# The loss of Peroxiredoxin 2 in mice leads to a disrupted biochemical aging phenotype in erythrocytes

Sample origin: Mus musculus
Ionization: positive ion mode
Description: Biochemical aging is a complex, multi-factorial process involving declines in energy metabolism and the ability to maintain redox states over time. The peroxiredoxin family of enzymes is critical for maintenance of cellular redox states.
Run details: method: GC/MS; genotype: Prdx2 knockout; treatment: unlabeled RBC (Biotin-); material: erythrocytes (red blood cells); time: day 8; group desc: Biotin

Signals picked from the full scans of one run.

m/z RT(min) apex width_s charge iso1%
71.1 6.21 1.8e6 1 - -
103.0 6.21 1.8e6 1 - -
221.1 6.21 1.6e6 1 - -
151.1 6.21 1.5e6 1 1 15
121.0 6.21 1.5e6 1 1 13
179.1 6.21 1.2e6 1 - -
312.3 6.21 1.1e6 1 - -
177.0 6.21 1.1e6 1 - -
61.1 6.21 9.9e5 1 1 8
57.1 6.21 9.2e5 1 - -
58.1 6.21 9.2e5 1 - -
267.1 6.21 8.9e5 1 - -
224.1 6.21 8.1e5 1 - -
70.1 6.21 7.0e5 2 - -
89.0 6.21 6.7e5 1 - -
104.1 6.21 6.5e5 1 - -
120.1 6.21 5.7e5 1 - -
107.0 6.21 5.0e5 1 1 9
178.1 6.21 4.8e5 1 - -
290.6 6.21 4.5e5 1 - -
310.7 6.21 4.3e5 1 - -
60.1 6.21 3.8e5 1 - -
197.1 6.21 3.8e5 1 1 13
166.1 6.21 3.7e5 1 - -
187.8 6.21 3.6e5 1 - -
85.1 6.21 3.4e5 1 - -
72.0 6.21 4.8e6 2 - -
170.2 6.23 6.3e5 1 1 12
73.0 6.42 1.9e6 2 1 10
142.1 6.44 2.4e6 1 1 12
112.1 6.46 7.3e5 1 1 8
98.1 6.46 3.5e5 1 1 14
174.2 6.50 3.6e5 1 1 21
207.3 6.63 3.7e5 3 - -
73.0 6.76 4.2e6 2 1 9
207.1 6.76 2.7e6 2 1 20
295.1 6.76 4.4e5 1 - -
281.1 6.76 3.4e5 1 - -
206.1 6.78 3.8e5 2 - -
204.2 6.91 6.1e6 1 1 21
218.1 6.91 3.9e6 1 1 23
147.1 6.91 1.6e6 1 1 18
188.2 6.91 8.1e5 1 - -
203.2 6.91 5.5e5 1 - -
217.2 6.91 5.2e5 1 - -
278.2 6.91 4.8e5 1 1 30
133.1 6.91 4.2e5 1 1 18
216.2 6.91 4.0e5 1 - -
116.1 6.91 3.6e5 1 - -
73.0 6.92 7.2e6 1 1 10
100.1 6.92 9.1e5 1 - -
59.1 6.92 3.6e5 1 - -
241.1 6.92 3.3e6 1 1 22
256.2 6.92 9.0e5 1 1 19
72.1 6.92 4.1e5 2 - -
240.2 6.92 3.8e5 2 - -
72.1 7.04 4.3e5 1 - -
216.2 7.04 3.4e5 1 1 17
112.1 7.10 8.3e5 1 1 13
219.2 7.11 5.7e5 1 1 25
73.0 7.12 1.8e6 1 1 12
218.2 7.12 6.3e5 1 - -
117.0 7.12 5.7e5 2 1 11
86.1 7.12 4.4e5 1 - -
126.1 7.41 8.6e5 1 1 9
72.3 7.75 3.7e5 2 - -
147.1 7.81 1.5e6 3 1 17
151.1 7.81 5.6e5 1 1 13
72.5 7.81 3.3e5 1 - -
91.1 7.83 3.9e6 1 - -
92.1 7.83 3.4e6 1 1 8
190.2 7.83 9.5e5 1 1 22
57.1 7.83 5.2e5 1 - -
105.1 7.83 4.2e5 1 - -
65.1 7.83 3.5e5 1 - -
281.1 7.84 1.5e6 1 - -
207.1 7.84 6.8e5 2 - -
282.1 7.84 5.1e5 1 - -
77.0 7.84 3.6e5 2 - -
73.0 7.84 4.6e6 1 1 6
283.1 7.84 3.5e5 1 1 17
73.0 7.89 3.1e6 2 1 11
147.1 7.89 1.5e6 2 1 16
196.2 8.08 8.1e6 1 1 17
73.0 8.08 3.8e6 1 1 7
77.0 8.08 4.3e5 1 - -
147.1 8.08 7.9e5 1 - -
195.0 8.08 6.4e5 1 - -
72.3 8.08 3.8e5 2 - -
232.1 8.12 3.5e6 1 1 23
218.2 8.12 8.2e5 1 1 20
72.2 8.12 4.2e5 2 - -
73.0 8.13 5.2e6 1 1 11
100.1 8.13 7.9e5 1 1 15
231.2 8.13 4.8e5 2 - -
188.2 8.13 4.4e5 1 - -
71.9 8.13 3.4e5 2 - -
202.1 8.13 3.4e5 2 - -
156.1 8.15 5.5e6 1 1 14
230.2 8.15 5.7e5 2 - -
258.2 8.15 4.1e5 1 1 29
147.1 8.16 1.5e6 2 1 17
74.1 8.16 4.2e5 2 - -
155.2 8.16 4.0e5 2 - -
314.2 8.23 4.4e5 1 - -
72.7 8.39 3.9e5 2 - -
73.0 8.77 1.1e6 1 - -
142.1 8.80 1.4e6 1 1 19
70.1 8.80 7.8e5 1 1 11
246.2 8.83 3.4e6 1 1 27
156.1 8.83 4.3e5 1 1 19
230.2 8.83 3.4e5 1 1 26
73.0 8.83 3.5e6 1 1 12
147.1 8.83 1.2e6 1 1 19
128.2 8.83 1.0e6 1 1 15
72.2 8.83 7.4e5 1 - -
245.3 8.83 3.9e5 1 - -
451.1 9.09 4.3e5 1 - -
73.0 9.17 5.9e5 2 - -
92.1 9.30 2.7e6 1 1 9
91.1 9.30 2.6e6 1 - -
218.3 9.30 6.3e5 1 1 18
292.2 9.36 1.2e6 1 1 20
73.0 9.36 4.2e6 1 1 11
277.3 9.36 3.3e6 1 1 25
57.2 9.36 8.1e5 1 1 5
221.2 9.36 5.0e5 1 1 23
147.1 9.42 4.5e5 3 - -
84.1 9.43 1.4e6 1 1 7
73.0 9.43 1.4e6 2 - -
156.2 9.43 7.9e5 1 1 15
146.6 9.57 4.5e5 1 - -
73.0 9.57 3.7e6 1 1 10
227.2 9.57 2.0e6 1 1 23
147.1 9.57 1.7e6 1 - -
203.2 9.57 1.1e6 1 - -
128.1 9.57 5.2e5 1 1 14
126.1 9.57 5.0e5 2 - -
317.2 9.57 4.8e5 1 1 26
156.2 9.57 4.5e5 2 1 20
148.2 9.57 3.5e5 1 - -
72.0 9.72 4.2e5 2 - -
73.0 9.73 7.0e6 1 - -
117.0 9.73 4.8e6 1 1 8
75.0 9.73 4.6e6 1 1 8
271.3 9.73 3.9e6 1 1 23
129.0 9.73 2.1e6 1 1 16
132.1 9.73 1.3e6 1 1 18
55.1 9.73 1.3e6 1 - -
145.1 9.73 1.2e6 1 1 16
74.1 9.73 9.6e5 1 - -
131.1 9.73 9.5e5 1 - -
69.1 9.73 5.5e5 1 - -
270.4 9.73 5.2e5 1 - -
115.7 9.73 4.1e5 1 - -
57.1 9.73 3.7e5 1 - -
116.2 9.73 7.5e5 2 - -
299.1 9.75 1.5e6 1 1 30
357.1 9.75 1.3e6 1 1 31
147.2 9.75 7.6e5 1 1 19
211.1 9.75 4.2e5 1 1 12
315.2 9.75 3.5e5 1 - -
253.1 9.84 9.3e5 2 1 23
73.0 9.85 1.9e6 2 - -
156.1 9.85 1.4e6 1 1 17
155.1 9.85 7.4e5 1 - -
147.1 9.85 7.1e5 1 - -
75.1 9.85 5.8e5 1 1 12
216.8 10.03 8.1e5 1 - -
218.1 10.04 1.6e7 1 1 17
226.1 10.04 6.1e6 1 1 22
147.1 10.04 3.1e6 1 1 16
228.1 10.04 2.4e6 1 1 14
100.1 10.04 1.8e6 1 - -
300.2 10.04 8.0e5 1 - -
125.0 10.04 7.5e5 1 1 15
146.1 10.04 5.0e5 1 - -
59.1 10.04 4.8e5 1 - -
133.1 10.04 4.4e5 1 - -
131.1 10.04 4.0e5 1 - -
302.2 10.04 3.8e5 1 1 9
299.2 10.04 3.6e5 1 - -
71.9 10.04 3.6e5 2 - -
73.0 10.04 1.7e7 1 1 8
225.1 10.04 6.5e5 1 - -
216.3 10.04 6.2e5 1 - -
132.1 10.04 3.7e5 1 - -
265.1 10.07 3.7e5 1 1 18
73.0 10.12 1.6e6 2 1 12
257.2 10.12 3.9e5 1 1 14
142.1 10.13 1.0e6 1 1 14
174.2 10.13 5.3e5 1 - -
157.2 10.17 5.5e5 1 1 12
73.1 10.17 1.0e6 1 - -
73.1 10.34 4.5e5 2 - -
73.0 10.52 8.6e5 1 1 9
92.1 10.61 3.1e6 1 1 9
246.3 10.61 4.1e5 1 1 24
91.1 10.61 2.0e6 2 - -
317.3 10.74 2.1e6 1 1 35
